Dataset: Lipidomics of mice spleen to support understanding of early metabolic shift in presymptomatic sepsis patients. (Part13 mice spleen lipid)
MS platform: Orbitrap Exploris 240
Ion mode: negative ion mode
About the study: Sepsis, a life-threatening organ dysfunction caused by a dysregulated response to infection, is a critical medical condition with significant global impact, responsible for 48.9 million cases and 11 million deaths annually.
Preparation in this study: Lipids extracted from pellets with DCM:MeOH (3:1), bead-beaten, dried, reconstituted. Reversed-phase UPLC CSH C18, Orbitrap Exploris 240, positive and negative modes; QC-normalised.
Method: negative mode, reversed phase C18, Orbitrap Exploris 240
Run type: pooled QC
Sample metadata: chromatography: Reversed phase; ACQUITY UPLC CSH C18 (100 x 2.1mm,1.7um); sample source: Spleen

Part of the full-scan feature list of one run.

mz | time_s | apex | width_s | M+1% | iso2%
935.114 | 511 | 4.9e5 | 13 | 90 | -
840.575 | 511 | 4.7e5 | 10 | - | -
853.134 | 511 | 3.0e5 | 13 | - | -
953.122 | 512 | 2.5e6 | 9 | 94 | 89
1023.092 | 512 | 3.8e5 | 16 | - | -
981.116 | 512 | 2.9e5 | 18 | 84 | 57
1067.118 | 512 | 2.8e5 | 9 | 81 | 78
863.162 | 512 | 1.0e6 | 7 | 75 | 60
1044.011 | 512 | 3.8e5 | 16 | 77 | 46
762.565 | 512 | 3.6e5 | 24 | 52 | -
1097.086 | 513 | 9.0e5 | 9 | 92 | 89
1107.980 | 513 | 8.3e5 | 18 | 78 | 62
1118.009 | 513 | 6.4e5 | 15 | 63 | 45
1105.982 | 513 | 5.9e5 | 18 | 100 | -
1116.011 | 513 | 5.8e5 | 10 | 83 | -
1052.041 | 513 | 4.2e5 | 11 | 86 | -
1027.161 | 513 | 4.1e5 | 9 | - | -
840.515 | 513 | 3.4e5 | 12 | 49 | -
1042.015 | 513 | 3.2e5 | 16 | 98 | -
932.155 | 513 | 3.1e5 | 7 | - | -
1026.164 | 515 | 3.3e5 | 9 | - | -
937.182 | 522 | 3.6e5 | 11 | 90 | -
880.567 | 522 | 3.3e5 | 10 | 46 | -
1024.089 | 522 | 3.3e5 | 18 | 87 | -
1026.071 | 523 | 8.2e5 | 11 | 92 | 102
968.085 | 523 | 6.9e5 | 9 | 75 | -
225.897 | 523 | 4.9e5 | 3 | - | -
978.111 | 523 | 4.8e5 | 8 | 79 | 74
1037.094 | 523 | 4.7e5 | 13 | 79 | 35
215.868 | 523 | 4.5e5 | 39 | - | -
862.092 | 523 | 3.9e5 | 14 | - | -
864.084 | 523 | 3.5e5 | 19 | 55 | 33
971.080 | 523 | 3.2e5 | 10 | 68 | 32
748.528 | 524 | 9.6e5 | 9 | 52 | 15
939.178 | 524 | 3.2e5 | 10 | 69 | -
567.088 | 524 | 7.7e5 | 10 | 53 | 37
801.126 | 524 | 5.3e5 | 13 | 78 | 63
521.082 | 524 | 5.3e5 | 11 | 49 | 31
843.167 | 524 | 4.8e5 | 14 | 63 | 58
951.167 | 524 | 3.7e5 | 11 | 51 | -
